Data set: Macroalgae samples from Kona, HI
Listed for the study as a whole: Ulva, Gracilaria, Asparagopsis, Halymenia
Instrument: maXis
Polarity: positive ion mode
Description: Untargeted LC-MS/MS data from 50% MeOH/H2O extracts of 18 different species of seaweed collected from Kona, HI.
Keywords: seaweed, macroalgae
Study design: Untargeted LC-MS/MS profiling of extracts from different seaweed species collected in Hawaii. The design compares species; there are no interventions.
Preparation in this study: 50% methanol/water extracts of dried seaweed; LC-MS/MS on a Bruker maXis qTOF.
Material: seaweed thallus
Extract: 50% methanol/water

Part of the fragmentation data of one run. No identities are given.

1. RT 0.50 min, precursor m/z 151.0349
- + (up to 10%): 83.0154 / 84.0112 / 88.9907 / 97.9883 / 101.0265 / 102.0207 / 107.0030 / 111.0097 / 112.0062 / 118.0342 / 119.0379 / 124.0136 / 130.0168 / 147.0295
- ++ (10 to 40%): 82.0147 / 87.9938 / 96.9893 / 100.0245 / 106.0042 / 123.0133 / 129.0198 / 146.0297
- +++ (over 40%): 86.9928 / 105.0035 / 110.0085 / 128.0188

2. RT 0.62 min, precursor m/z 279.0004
- + (up to 10%): 157.0349 / 162.1131
- ++ (10 to 40%): 98.9185 / 205.0673 / 277.0904
- +++ (over 40%): 96.9218

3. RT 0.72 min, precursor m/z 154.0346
- ++ (10 to 40%): 82.0128 / 84.0132 / 85.0148 / 86.9921 / 87.9935 / 88.9912 / 100.0236 / 101.0243 / 103.0249 / 105.0037 / 106.0036 / 107.0005 / 110.0346 / 110.9754 / 112.0060 / 120.0336 / 121.0329 / 123.0050 / 124.0154 / 125.0090 / 128.9858 / 129.0205 / 130.0163 / 132.0195 / 150.0312
- +++ (over 40%): 113.0082 / 131.0187 / 149.0291

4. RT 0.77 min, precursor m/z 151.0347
- + (up to 10%): 83.0144 / 88.9914 / 102.0225 / 106.0032 / 110.0352 / 111.0091 / 112.0053 / 119.0362 / 128.9844 / 129.0222 / 130.0169 / 131.0193 / 146.9989 / 149.0318
- ++ (10 to 40%): 82.0135 / 87.9932 / 96.9876 / 100.0242 / 107.0008 / 110.9749 / 113.0088 / 118.0354 / 123.0134 / 146.0298
- +++ (over 40%): 86.9930 / 105.0034 / 110.0091 / 128.0186

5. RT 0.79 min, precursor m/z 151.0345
- + (up to 10%): 83.0153 / 98.9870 / 101.0257 / 103.0253 / 111.0090 / 121.0346 / 129.0195 / 146.9968 / 147.0304 / 149.0287
- ++ (10 to 40%): 82.0143 / 87.9936 / 88.9908 / 96.9882 / 100.0249 / 106.0061 / 107.0019 / 110.9750 / 113.0081 / 118.0358 / 123.0145 / 128.9856 / 131.0182 / 146.0295
- +++ (over 40%): 86.9928 / 105.0034 / 110.0090 / 128.0201

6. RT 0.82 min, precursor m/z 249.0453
- + (up to 10%): 94.9978 / 114.0098 / 115.0063 / 121.0345 / 123.0044 / 129.0385 / 140.0262 / 147.0504 / 150.0303 / 151.0276 / 176.0465 / 185.0283 / 194.0558 / 203.0396
- ++ (10 to 40%): 85.0140 / 103.0241 / 132.0200 / 133.0168 / 139.0240 / 158.0363 / 159.0139 / 177.0234 / 193.0554
- +++ (over 40%): 113.0083 / 131.0187 / 149.0293 / 157.0344 / 175.0448

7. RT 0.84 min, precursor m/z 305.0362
- ++ (10 to 40%): 113.0082 / 117.0406 / 131.0185 / 137.0175 / 146.0350 / 147.0123 / 149.0298 / 155.0198 / 157.0345 / 161.0290 / 162.9944 / 163.0452 / 172.0539 / 173.0267 / 173.0474 / 175.0450 / 182.0267 / 183.0228 / 189.0607 / 190.9887 / 196.0252 / 197.0271 / 206.0320 / 215.0386
- +++ (over 40%): 127.0238 / 145.0339 / 153.0395 / 171.0498

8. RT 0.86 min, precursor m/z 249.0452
- + (up to 10%): 86.9928 / 94.9979 / 114.0096 / 140.0242 / 150.0300 / 151.0271 / 159.0331 / 176.0461 / 185.0294 / 194.0566
- ++ (10 to 40%): 85.0139 / 103.0241 / 115.0060 / 121.0345 / 129.0392 / 132.0194 / 133.0171 / 139.0237 / 147.0495 / 158.0352 / 159.0132 / 177.0243 / 193.0556
- +++ (over 40%): 113.0084 / 131.0186 / 149.0292 / 157.0343 / 175.0450

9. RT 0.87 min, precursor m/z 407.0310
- ++ (10 to 40%): 117.0395 / 119.0190 / 135.0505 / 146.0359 / 147.0320 / 157.0709 / 159.0494 / 167.0549 / 169.0342 / 171.0140 / 171.0498 / 187.0093 / 187.0454 / 189.0236 / 201.0608 / 203.0753 / 211.0443 / 215.0147 / 221.0299 / 229.0553 / 257.0498
- +++ (over 40%): 127.0239 / 145.0344 / 163.0449 / 185.0652 / 195.0499 / 213.0601 / 239.0401

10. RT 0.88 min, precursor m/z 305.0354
- + (up to 10%): 120.0075 / 137.0207 / 157.0338 / 171.0139 / 173.0472 / 174.0192 / 199.0459
- ++ (10 to 40%): 99.0294 / 113.0080 / 113.0349 / 117.0397 / 129.0204 / 131.0189 / 135.0501 / 146.0354 / 147.0326 / 149.0293 / 161.0287 / 163.0450 / 172.0512 / 189.0218 / 189.0607 / 197.0296 / 215.0396
- +++ (over 40%): 127.0239 / 145.0345 / 153.0393 / 171.0499

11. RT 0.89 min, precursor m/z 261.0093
- ++ (10 to 40%): 83.0344 / 86.9932 / 99.0287 / 101.0084 / 105.0033 / 109.0129 / 119.0187 / 125.0089 / 137.0270 / 143.1169 / 146.0343 / 147.0137 / 147.0310 / 152.0245 / 153.0034 / 165.0190 / 187.0093 / 199.0078 / 259.1656
- +++ (over 40%): 117.0395 / 127.0233 / 135.0499 / 143.0184 / 145.0345 / 161.0295 / 163.0445 / 171.0136 / 189.0237

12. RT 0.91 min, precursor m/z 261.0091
- ++ (10 to 40%): 83.0353 / 86.9924 / 99.0292 / 101.0079 / 105.0031 / 109.0133 / 118.0404 / 125.0091 / 137.0270 / 137.0436 / 143.0184 / 143.1183 / 146.0341 / 147.0127 / 153.0028 / 161.0288 / 163.0276 / 171.0131 / 172.0174 / 191.0036 / 259.1660
- +++ (over 40%): 117.0396 / 119.0188 / 127.0238 / 135.0502 / 145.0343 / 163.0460 / 189.0242

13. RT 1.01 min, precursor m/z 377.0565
- + (up to 10%): 113.0083 / 131.0187 / 141.0031 / 149.0292 / 169.0094 / 178.0253 / 179.0223 / 195.0145 / 195.0336 / 197.0296 / 214.0261 / 215.0385 / 232.0368 / 233.0482 / 243.0175 / 279.0389
- ++ (10 to 40%): 159.0137 / 177.0241 / 213.0242 / 223.0083 / 231.0347 / 242.0210 / 260.0317 / 261.0282 / 278.0422
- +++ (over 40%): 241.0190 / 259.0296 / 277.0402

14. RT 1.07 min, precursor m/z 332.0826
- ++ (10 to 40%): 131.0193 / 149.0281 / 159.0131 / 162.9678 / 168.0507 / 170.0662 / 172.9533 / 177.0236 / 187.0625 / 188.0751 / 190.9635 / 195.0338 / 196.0444 / 204.0712 / 213.0238 / 231.0350 / 233.0668 / 250.0759 / 260.0309
- +++ (over 40%): 114.0396 / 132.0503 / 150.0609 / 186.0606 / 214.0553 / 232.0660 / 241.0196 / 259.0295 / 277.0395

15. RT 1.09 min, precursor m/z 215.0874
- + (up to 10%): 96.0289 / 100.0422 / 113.0071 / 116.0379 / 121.0646 / 124.0613 / 129.0264 / 131.0195 / 147.0375 / 149.0302 / 161.0469 / 162.0420 / 165.0478 / 168.0504 / 178.0558 / 204.0719
- ++ (10 to 40%): 98.0453 / 115.0406 / 133.0509 / 134.0483 / 142.0347 / 151.0617 / 152.0588 / 160.0451 / 186.0601
- +++ (over 40%): 114.0398 / 132.0502 / 150.0608

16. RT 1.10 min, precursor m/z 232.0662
- + (up to 10%): 96.0294 / 113.0093 / 120.9792 / 131.0187 / 133.0333 / 133.0515 / 138.9701 / 159.0136 / 165.0057 / 168.0500 / 187.0098 / 194.0303 / 204.0706 / 207.0166
- ++ (10 to 40%): 102.9703 / 110.9752 / 114.0405 / 128.9858 / 132.0504 / 146.9964 / 150.0605 / 156.9809 / 158.0111 / 174.9920 / 176.0231 / 186.0590 / 193.0002
- +++ (over 40%): 84.9601

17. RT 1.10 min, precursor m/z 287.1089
- + (up to 10%): 98.0454 / 115.0418 / 116.0372 / 151.0614 / 152.0589 / 162.0429 / 169.0524 / 170.0660 / 188.0621 / 196.0450 / 205.0733 / 215.0588
- ++ (10 to 40%): 133.0517 / 134.0488 / 142.0344 / 161.0471 / 168.0508 / 178.0558 / 187.0628 / 204.0712 / 214.0561 / 215.0880 / 232.0659
- +++ (over 40%): 114.0400 / 132.0505 / 150.0608 / 160.0450 / 186.0609

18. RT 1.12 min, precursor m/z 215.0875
- + (up to 10%): 96.0310 / 99.0460 / 100.0435 / 115.0418 / 116.0373 / 121.0646 / 129.0267 / 129.9945 / 143.0365 / 147.0378 / 149.0312 / 151.0619 / 152.0585 / 161.0470 / 162.0431 / 165.0472 / 168.0493 / 186.0602
- ++ (10 to 40%): 98.0451 / 133.0522 / 134.0477 / 142.0344 / 160.0451 / 178.0557
- +++ (over 40%): 114.0398 / 132.0503 / 150.0607

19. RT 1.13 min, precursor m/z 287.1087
- + (up to 10%): 98.0449 / 115.0406 / 116.0377 / 133.0520 / 134.0492 / 143.0366 / 151.0633 / 152.0576 / 162.0424 / 168.0510 / 179.0570 / 187.0626 / 188.0585 / 201.0229 / 204.0709 / 206.0692 / 214.0549 / 216.0882 / 232.0660
- ++ (10 to 40%): 161.0473 / 178.0556 / 186.0612 / 215.0872
- +++ (over 40%): 114.0399 / 132.0505 / 142.0344 / 150.0608 / 160.0454

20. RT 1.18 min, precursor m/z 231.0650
- + (up to 10%): 113.0321 / 132.0506 / 150.0611 / 154.0798 / 159.0123 / 174.9907 / 177.0249 / 194.0336
- ++ (10 to 40%): 102.9697 / 158.0121 / 176.0222
- +++ (over 40%): 84.9597

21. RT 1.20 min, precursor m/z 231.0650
- + (up to 10%): 112.1111 / 113.0343 / 132.0492 / 146.0095 / 150.0605 / 154.0807 / 158.9225 / 159.0150 / 159.0452 / 194.0329
- ++ (10 to 40%): 102.9698 / 158.0126 / 176.0213
- +++ (over 40%): 84.9601

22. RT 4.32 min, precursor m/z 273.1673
- + (up to 10%): 157.1009
- ++ (10 to 40%): 271.1494
- +++ (over 40%): 273.1662

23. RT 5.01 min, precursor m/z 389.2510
- + (up to 10%): 86.0965 / 129.1020
- +++ (over 40%): 389.2516

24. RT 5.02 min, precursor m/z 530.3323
- + (up to 10%): 513.3287 / 515.2827
- ++ (10 to 40%): 236.1484 / 512.3220
- +++ (over 40%): 530.3327

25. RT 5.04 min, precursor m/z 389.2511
- + (up to 10%): 387.2372
- +++ (over 40%): 389.2524

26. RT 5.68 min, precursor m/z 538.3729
- + (up to 10%): 144.1011 / 160.0985 / 164.9212 / 234.1328 / 236.1506 / 408.2353 / 433.2910 / 518.3470 / 519.3537 / 523.3849
- ++ (10 to 40%): 521.3647 / 522.3753 / 536.3573 / 538.3737
- +++ (over 40%): 520.3634

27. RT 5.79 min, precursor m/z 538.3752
- + (up to 10%): 144.1024 / 236.1502 / 290.1526 / 353.1714 / 435.3073 / 536.3554
- ++ (10 to 40%): 521.3662 / 523.3813 / 538.3725
- +++ (over 40%): 520.3632 / 522.3783

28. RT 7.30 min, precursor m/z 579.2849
- + (up to 10%): 115.0356 / 149.0209 / 212.9803 / 230.9916 / 341.0490 / 355.2746 / 445.2939 / 561.2764
- ++ (10 to 40%): 249.0025 / 354.2687 / 579.2828
- +++ (over 40%): 353.2659

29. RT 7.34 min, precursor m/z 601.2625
- + (up to 10%): 198.9650 / 200.9505 / 270.9863 / 271.9875 / 272.9820 / 288.9993 / 301.2094 / 345.0224
- +++ (over 40%): 601.2633

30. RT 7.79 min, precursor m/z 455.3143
- + (up to 10%): 237.1120 / 319.2643 / 320.2627 / 369.2388 / 371.1684 / 453.3275
- +++ (over 40%): 455.3139

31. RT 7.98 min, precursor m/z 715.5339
- + (up to 10%): 121.0295 / 371.1624 / 713.4189
- +++ (over 40%): 715.5342

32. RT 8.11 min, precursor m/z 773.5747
- + (up to 10%): 349.2114 / 771.3420
- +++ (over 40%): 773.5756

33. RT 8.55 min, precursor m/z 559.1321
- + (up to 10%): 184.8878 / 223.0638 / 281.0558 / 287.0056 / 356.0788 / 555.4211 / 557.4396
- ++ (10 to 40%): 556.4277
- +++ (over 40%): 559.1319

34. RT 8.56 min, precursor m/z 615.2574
- + (up to 10%): 145.0493 / 184.8907 / 385.1773 / 510.2079 / 541.2525 / 555.4200 / 559.1388 / 560.1445 / 612.4159 / 612.9073
- ++ (10 to 40%): 540.2454
- +++ (over 40%): 539.2404 / 613.4654

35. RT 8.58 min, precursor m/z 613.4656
- + (up to 10%): 145.0496 / 540.2482 / 610.3403 / 611.3476
- ++ (10 to 40%): 539.2451
- +++ (over 40%): 613.4666

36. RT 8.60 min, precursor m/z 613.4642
- + (up to 10%): 184.8897 / 540.2449 / 541.2439 / 610.3407 / 610.4153
- ++ (10 to 40%): 539.2415
- +++ (over 40%): 613.4657

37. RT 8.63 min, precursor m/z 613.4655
- + (up to 10%): 145.0485 / 184.8867 / 540.2373
- ++ (10 to 40%): 539.2400
- +++ (over 40%): 613.4660

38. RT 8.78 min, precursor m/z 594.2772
- + (up to 10%): 184.8924 / 242.8483 / 252.8755 / 460.2193 / 493.2554 / 505.2246 / 515.2402 / 564.2352 / 565.2818
- ++ (10 to 40%): 461.2357 / 535.2629 / 591.2474
- +++ (over 40%): 533.2560 / 534.2608 / 594.2790

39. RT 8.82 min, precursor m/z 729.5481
- + (up to 10%): 184.0736 / 236.1490 / 284.8162 / 474.3776
- +++ (over 40%): 729.5495

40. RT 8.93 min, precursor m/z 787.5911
- + (up to 10%): 184.0753 / 184.8913 / 284.8106
- +++ (over 40%): 787.5913

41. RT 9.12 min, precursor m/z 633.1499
- + (up to 10%): 145.0491 / 184.8858
- +++ (over 40%): 633.1492

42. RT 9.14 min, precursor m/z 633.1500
- + (up to 10%): 184.8888 / 225.0499 / 284.8134 / 357.0692
- +++ (over 40%): 633.1503

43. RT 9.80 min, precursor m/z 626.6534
- + (up to 10%): 191.9033 / 226.1795 / 289.9454 / 311.2910 / 341.2438 / 382.3353 / 395.9793 / 413.9798 / 415.9742 / 456.9930 / 476.9980 / 477.9843 / 478.9909 / 479.9921 / 542.0173 / 559.0202 / 622.0190 / 625.0306
- ++ (10 to 40%): 190.9015 / 541.0093
- +++ (over 40%): 623.0325 / 624.0323

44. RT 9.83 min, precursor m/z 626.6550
- + (up to 10%): 184.8897 / 239.0896 / 270.2032 / 288.9919 / 341.2407 / 351.9645 / 382.3297 / 393.9692 / 416.9739 / 456.9865 / 457.9910 / 476.9944 / 478.9951 / 540.0042 / 560.0387 / 622.0291
- ++ (10 to 40%): 190.9023 / 311.2970 / 541.0096 / 542.0098 / 625.0356
- +++ (over 40%): 623.0298 / 624.0314

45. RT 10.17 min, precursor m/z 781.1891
- + (up to 10%): 190.9020 / 284.8128 / 299.0620 / 342.7772 / 343.7743 / 355.0710 / 356.0669 / 357.0638 / 359.0285 / 430.0812
- +++ (over 40%): 781.1854

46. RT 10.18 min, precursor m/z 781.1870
- + (up to 10%): 190.9017 / 284.8169 / 285.8120 / 299.0780 / 342.7736 / 344.7699 / 347.1024 / 355.0699 / 356.0733 / 357.0694 / 361.0255
- +++ (over 40%): 781.1868

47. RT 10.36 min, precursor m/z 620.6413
- + (up to 10%): 125.9923 / 269.9377 / 287.9443 / 289.9425 / 290.9281 / 291.9395 / 329.9585 / 333.9475 / 349.9669 / 351.9589 / 353.9570 / 373.9666 / 391.9732 / 395.9660 / 457.9857 / 478.9907 / 495.9946 / 559.0164
- ++ (10 to 40%): 331.9532 / 393.9702 / 413.9784 / 415.9736 / 455.9868 / 475.9947 / 541.0052 / 558.0184
- +++ (over 40%): 477.9900 / 540.0070

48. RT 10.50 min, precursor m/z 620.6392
- + (up to 10%): 125.9904 / 269.9365 / 284.8123 / 287.9484 / 289.9442 / 290.9299 / 292.9256 / 309.9518 / 333.9471 / 349.9619 / 351.9637 / 352.9426 / 411.9854 / 416.9601 / 457.9828 / 476.9968 / 478.9739 / 559.0152
- ++ (10 to 40%): 331.9574 / 393.9710 / 413.9766 / 415.9732 / 455.9884 / 475.9928 / 477.9894 / 541.0105 / 558.0152
- +++ (over 40%): 540.0065

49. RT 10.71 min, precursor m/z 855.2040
- + (up to 10%): 158.9625 / 184.8900 / 190.9013 / 206.8915 / 218.9168 / 223.0654 / 226.9524 / 347.0947 / 352.7993 / 352.8924 / 355.0743 / 356.0696 / 357.0677 / 359.0216 / 853.5783
- ++ (10 to 40%): 216.9223
- +++ (over 40%): 855.2053

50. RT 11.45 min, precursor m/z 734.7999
- + (up to 10%): 90.9768 / 123.0408 / 135.0048 / 200.9514 / 227.9542 / 294.9412 / 324.8876 / 430.9161 / 673.5014
- ++ (10 to 40%): 158.9632 / 362.9267
- +++ (over 40%): 226.9507

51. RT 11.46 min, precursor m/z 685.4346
- + (up to 10%): 90.9767 / 158.9654 / 176.0663 / 216.9248 / 227.9530 / 683.6205
- ++ (10 to 40%): 226.9506
- +++ (over 40%): 685.4346
